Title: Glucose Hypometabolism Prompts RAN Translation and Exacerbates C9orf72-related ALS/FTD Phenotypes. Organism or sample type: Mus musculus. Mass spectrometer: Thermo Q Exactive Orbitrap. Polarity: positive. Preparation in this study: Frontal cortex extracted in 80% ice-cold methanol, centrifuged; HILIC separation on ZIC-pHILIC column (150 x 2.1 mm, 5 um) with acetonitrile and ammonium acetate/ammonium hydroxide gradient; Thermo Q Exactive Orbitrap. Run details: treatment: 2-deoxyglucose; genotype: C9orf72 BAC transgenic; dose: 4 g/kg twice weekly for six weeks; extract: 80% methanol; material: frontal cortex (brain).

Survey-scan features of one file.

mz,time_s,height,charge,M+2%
259.113,668,5.5e4,-,-
213.159,668,5.5e4,-,-
144.138,668,5.3e4,-,-
402.143,668,5.1e4,-,-
257.148,668,4.9e4,-,-
308.075,669,4.3e5,-,-
233.112,669,3.5e5,1,-
308.066,669,2.3e5,-,-
513.137,669,1.6e5,-,-
190.107,669,1.4e5,-,-
677.133,669,9.4e4,-,-
210.169,669,7.3e4,-,-
216.086,669,6.9e4,-,-
437.244,669,6.4e4,-,-
165.113,669,5.8e4,-,-
387.064,670,5.6e4,-,-
412.112,670,5.5e4,-,-
136.021,670,5.3e4,-,-
131.117,670,5.2e4,-,-
136.097,670,5.0e4,-,-
176.091,670,4.4e4,-,-
492.159,672,2.0e5,-,-
77.021,672,2.0e5,-,-
162.022,672,1.8e5,-,-
84.064,672,1.8e5,-,-
291.064,672,1.2e5,-,-
150.112,672,1.2e5,-,-
366.143,672,1.1e5,-,-
270.099,672,1.0e5,-,-
400.242,672,8.7e4,-,-
490.224,672,6.7e4,-,-
239.127,672,6.5e4,-,-
132.080,672,6.1e4,-,-
223.058,672,6.0e4,-,-
523.204,672,5.9e4,-,-
103.955,672,5.8e4,-,-
181.044,672,5.6e4,-,-
180.086,672,5.6e4,-,-
186.123,672,5.6e4,-,-
173.128,672,4.7e4,-,-
233.058,673,4.0e5,1,-
235.912,673,3.8e5,-,-
233.914,673,3.7e5,-,-
290.079,673,2.1e5,-,-
76.021,673,1.1e5,-,-
132.082,673,7.5e4,-,-
233.149,673,6.7e4,-,-
922.253,673,6.2e4,-,-
185.115,673,5.6e4,-,-
185.091,673,5.0e4,-,-
169.097,673,5.0e4,-,-
437.578,673,4.8e4,-,-
139.018,673,4.5e4,-,-
134.071,673,4.3e4,-,-
201.037,674,1.0e5,-,-
142.032,674,8.9e4,-,-
405.197,674,8.5e4,-,-
237.910,674,8.5e4,-,-
386.067,674,7.6e4,-,-
238.091,674,6.2e4,-,-
659.136,674,5.8e4,-,-
133.076,674,5.5e4,-,-
302.134,674,4.9e4,-,-
266.069,674,4.5e4,-,-
230.139,674,4.2e4,-,-
637.155,675,3.5e5,1,-
245.058,675,1.0e5,-,-
172.115,675,9.9e4,-,-
196.081,675,9.0e4,-,-
261.155,675,8.0e4,-,-
172.169,675,7.9e4,-,-
155.117,675,7.0e4,-,-
228.195,675,6.9e4,-,-
326.106,675,6.3e4,-,-
289.161,675,5.5e4,-,-
212.148,675,5.3e4,-,-
653.120,675,5.2e4,-,-
181.097,675,4.4e4,-,-
175.071,676,2.9e5,-,-
79.029,676,1.0e5,-,-
290.170,676,9.8e4,-,-
247.128,676,8.9e4,-,-
335.063,676,7.4e4,-,-
275.170,676,6.9e4,-,-
301.051,676,6.1e4,-,-
234.144,678,1.4e5,-,-
141.065,678,1.1e5,-,-
313.113,678,1.0e5,-,-
147.983,678,1.0e5,-,-
493.089,678,6.1e4,-,-
250.050,678,5.8e4,-,-
74.096,679,4.9e5,-,-
112.087,679,4.7e5,-,-
298.955,679,2.3e5,-,-
249.108,679,1.6e5,-,-
191.102,679,1.3e5,-,-
136.112,679,9.9e4,-,-
186.185,679,7.8e4,-,-
282.117,680,2.4e5,-,-
206.151,680,2.0e5,-,-
226.037,680,1.5e5,-,-
120.102,680,1.5e5,-,-
352.053,680,1.3e5,-,-
384.149,680,1.3e5,-,-
166.097,680,1.1e5,-,-
525.928,680,4.7e4,-,-
359.147,681,3.5e5,-,-
333.059,681,2.7e5,-,-
219.133,681,1.7e5,-,-
110.060,681,1.3e5,-,-
241.227,681,1.3e5,-,-
689.201,681,1.2e5,-,-
394.148,681,4.9e4,-,-
172.060,682,4.9e5,-,-
125.071,682,4.3e5,-,-
131.047,682,2.8e5,-,-
138.074,682,1.7e5,-,-
480.112,682,1.7e5,-,-
232.081,682,1.7e5,-,-
268.060,682,1.4e5,-,-
75.031,682,6.0e4,-,-
329.155,682,4.3e4,-,-
279.154,684,2.6e5,1,-
85.028,684,1.6e5,-,-
227.033,684,1.4e5,-,-
170.096,684,1.3e5,-,-
139.050,684,1.1e5,-,-
653.230,684,1.1e5,-,-
347.049,684,9.8e4,-,-
293.084,684,8.9e4,-,-
345.104,684,8.4e4,-,-
479.130,684,5.4e4,-,-
124.112,684,4.4e4,-,-
144.065,685,4.9e5,-,-
295.113,685,3.8e5,1,-
192.024,685,2.5e5,-,-
215.157,685,2.4e5,-,-
229.227,685,2.1e5,-,-
219.995,685,9.3e4,-,-
383.038,685,4.6e4,-,-
103.062,685,4.5e4,-,-
148.039,686,4.2e5,-,-
130.054,686,3.1e5,-,-
170.042,686,2.5e5,-,-
360.150,686,1.1e5,-,-
155.081,686,9.4e4,-,-
527.157,687,4.3e5,-,-
652.228,687,2.7e5,-,-
347.228,687,1.7e5,-,-
115.094,687,1.3e5,-,-
173.092,687,9.9e4,-,-
154.086,687,9.2e4,-,-
126.102,687,7.6e4,-,-
204.086,688,3.1e5,-,-
247.093,688,2.6e5,-,-
262.150,688,1.1e5,-,-
345.083,688,1.1e5,-,-
306.129,688,9.4e4,-,-
297.107,688,7.5e4,-,-
326.095,689,4.6e5,-,-
451.166,689,3.3e5,1,-
511.095,689,2.6e5,-,-
232.140,689,2.5e5,-,-
206.048,689,2.3e5,-,-
340.027,689,1.5e5,-,-
185.091,689,1.5e5,-,-
351.139,689,8.6e4,-,-
138.091,689,8.4e4,-,-
140.002,689,7.8e4,-,-
251.008,689,5.2e4,-,-
116.070,691,4.4e5,-,-
522.202,691,4.0e5,1,-
218.124,691,3.6e5,-,-
158.096,691,2.1e5,-,-
342.069,691,1.0e5,-,-
291.154,691,9.4e4,-,-
164.091,691,7.6e4,-,-
112.039,691,7.2e4,-,-
298.052,691,6.7e4,-,-
543.131,691,6.2e4,-,-
204.134,692,2.3e5,-,-
218.113,692,1.9e5,-,-
460.192,692,1.2e5,-,-
112.075,692,9.8e4,-,-
528.160,692,7.9e4,-,-
146.081,692,6.9e4,-,-
182.031,692,6.8e4,-,-
133.105,692,6.8e4,-,-
426.046,692,6.6e4,-,-
213.159,692,5.5e4,-,-
318.201,693,2.6e5,-,-
134.038,693,2.0e5,-,-
261.144,693,2.0e5,-,-
465.164,693,1.6e5,-,-
178.008,693,1.5e5,-,-
345.140,693,1.4e5,-,-
759.220,693,8.3e4,-,-
114.127,693,7.6e4,-,-
213.094,693,6.8e4,-,-
148.108,693,6.6e4,-,-
459.184,693,6.4e4,-,-
148.079,694,4.3e5,1,-
273.118,694,2.1e5,-,-
281.073,694,1.6e5,-,-
323.101,694,1.5e5,-,-
308.071,694,1.4e5,-,-
184.064,694,1.4e5,-,-
201.086,694,1.2e5,-,-
157.073,694,9.5e4,-,-
290.079,694,8.0e4,-,-
142.086,694,7.0e4,-,-
281.029,694,7.0e4,-,-
120.055,694,6.9e4,-,-
98.060,694,6.8e4,-,-
176.091,694,6.5e4,-,-
279.100,694,6.2e4,-,-
190.118,694,5.6e4,-,-
194.102,694,5.0e4,-,-
768.120,695,3.9e5,-,-
115.050,695,1.9e5,-,-
638.212,695,1.5e5,-,-
281.097,695,1.3e5,-,-
431.071,695,1.1e5,-,-
156.963,695,1.0e5,-,-
120.081,695,8.2e4,-,-
247.047,695,7.8e4,-,-
322.069,695,7.2e4,-,-
172.132,695,6.3e4,-,-
790.101,695,6.3e4,-,-
133.076,695,6.2e4,-,-
126.066,695,6.0e4,-,-
342.139,695,5.9e4,-,-
306.074,697,3.1e5,-,-
145.985,697,1.2e5,-,-
454.147,697,1.1e5,-,-
323.001,697,9.9e4,-,-
241.081,697,8.8e4,-,-
309.128,697,6.9e4,-,-
286.122,697,6.5e4,-,-
292.113,697,6.1e4,-,-
140.010,697,5.3e4,-,-
298.100,698,4.6e5,-,-
135.042,698,3.0e5,-,-
267.081,698,1.4e5,-,-
294.607,698,6.8e4,-,-
270.155,698,6.5e4,-,-
406.203,698,6.1e4,-,-
184.089,698,5.7e4,-,-
287.018,698,5.7e4,-,-
234.146,699,5.0e5,-,-
275.134,699,2.8e5,-,-
111.055,699,2.6e5,-,-
113.000,699,2.1e5,-,-
198.097,699,1.6e5,-,-
288.118,699,1.5e5,-,-
217.081,699,1.3e5,-,-
769.122,699,9.1e4,-,-
391.100,699,8.9e4,-,-
150.055,699,8.8e4,-,-
154.026,699,8.7e4,-,-
242.063,699,8.3e4,-,-
502.156,699,7.6e4,-,-
173.128,699,7.2e4,-,-
251.069,699,6.9e4,-,-
125.107,699,6.8e4,-,-
245.059,699,6.4e4,-,-
268.955,699,5.4e4,-,-
303.129,700,5.0e5,-,-
285.118,700,4.5e5,-,-
234.097,700,2.9e5,-,-
408.089,700,2.6e5,-,-
277.115,700,2.4e5,-,-
444.236,700,1.5e5,-,-
214.098,700,1.4e5,-,-
297.034,700,1.3e5,-,-
322.106,700,1.2e5,-,-
151.086,700,1.1e5,-,-
133.073,700,1.1e5,-,-
190.976,700,9.7e4,-,-
314.074,700,9.6e4,-,-
434.198,700,9.6e4,-,-
254.044,700,8.4e4,-,-
333.139,700,7.9e4,-,-
323.030,700,7.2e4,-,-
304.149,700,6.9e4,-,-
328.124,700,6.8e4,-,-
82.048,700,5.6e4,-,-
366.113,700,5.4e4,-,-
309.068,700,5.3e4,-,-
213.087,700,4.7e4,-,-
249.063,701,4.8e5,-,-
233.076,701,1.9e5,-,-
233.133,701,1.5e5,-,-
308.109,701,1.2e5,-,-
422.105,701,8.7e4,-,-
394.205,701,6.8e4,-,-
760.218,701,6.7e4,-,-
520.181,701,6.4e4,-,-
349.116,701,5.6e4,-,-
320.064,701,5.5e4,-,-
170.128,701,4.9e4,-,-
203.052,702,2.0e5,-,-
244.079,702,1.8e5,-,-
188.055,702,8.3e4,-,-
349.000,702,6.6e4,-,-
521.229,702,6.6e4,-,-
147.070,702,4.6e4,-,-
237.910,702,4.4e4,-,-
276.154,704,5.0e5,1,-
249.107,704,2.3e5,-,-
247.139,704,2.0e5,-,-
255.058,704,1.9e5,-,-
470.142,704,1.4e5,-,-
261.107,704,1.3e5,-,-
292.102,704,1.1e5,-,-
261.155,704,9.9e4,-,-
89.071,704,8.6e4,-,-
142.049,704,8.5e4,-,-
178.071,704,7.4e4,-,-
283.089,704,7.4e4,-,-
228.232,704,6.8e4,-,-
258.144,704,6.2e4,-,-
262.092,704,5.9e4,-,-
308.066,704,5.8e4,-,-
334.160,704,5.8e4,-,-
126.091,704,5.7e4,-,-
304.132,704,5.6e4,-,-
213.123,704,5.6e4,-,-
130.055,704,5.3e4,-,-
208.081,704,5.0e4,-,-
263.012,704,4.6e4,-,-
165.102,704,4.4e4,-,-
332.155,705,2.9e5,-,-
416.070,705,1.7e5,-,-
295.149,705,1.3e5,-,-
323.108,705,1.1e5,-,-
249.144,705,9.5e4,-,-
179.063,705,9.0e4,-,-
142.017,705,7.5e4,-,-
308.105,705,7.4e4,-,-
377.177,705,6.3e4,-,-
162.112,705,6.1e4,-,-
252.143,705,5.6e4,-,-
147.082,705,5.6e4,-,-
248.169,705,5.1e4,-,-
176.102,705,4.7e4,-,-
94.065,705,4.1e4,-,-
228.026,706,2.2e5,-,-
99.055,706,6.5e4,-,-
226.070,706,5.9e4,-,-
289.079,706,5.9e4,-,-
179.982,706,5.8e4,-,-
128.081,706,5.7e4,-,-
313.113,706,4.6e4,-,-
142.035,706,4.4e4,-,-
250.066,706,4.0e4,-,-
205.034,707,3.2e5,-,-
172.060,707,2.8e5,-,-
250.050,707,2.2e5,-,-
183.052,707,1.7e5,-,-
343.011,707,1.5e5,-,-
185.164,707,1.3e5,-,-
706.101,707,9.1e4,-,-
449.109,707,9.1e4,-,-
325.091,707,8.7e4,-,-
331.089,707,8.6e4,-,-
224.185,707,7.0e4,-,-
263.087,707,5.9e4,-,-
217.107,707,5.7e4,-,-
205.118,707,5.7e4,-,-
147.112,707,4.7e4,-,-
261.193,707,4.6e4,-,-
150.112,707,4.1e4,-,-
149.117,707,4.0e4,-,-
353.113,708,3.6e5,1,-
268.102,708,2.7e5,1,-
305.026,708,2.6e5,-,-
565.082,708,2.1e5,-,-
380.122,708,1.6e5,-,-
446.045,708,9.4e4,-,-
163.053,708,9.1e4,-,-
466.019,708,8.4e4,-,-
210.169,708,7.5e4,-,-
315.157,708,6.3e4,-,-
157.133,708,5.2e4,-,-
262.026,708,5.2e4,-,-
319.124,708,4.2e4,-,-
92.070,708,4.0e4,-,-
559.157,710,2.6e5,1,-
290.145,710,2.2e5,-,-
508.169,710,2.0e5,1,-
143.023,710,1.4e5,-,-
234.133,710,4.9e4,-,-
131.118,710,4.3e4,-,-
179.127,710,4.2e4,-,-
142.034,711,1.1e5,-,-
213.159,711,4.5e4,-,-
142.021,712,2.0e5,-,-
260.052,712,1.6e5,-,-
167.081,712,9.6e4,-,-
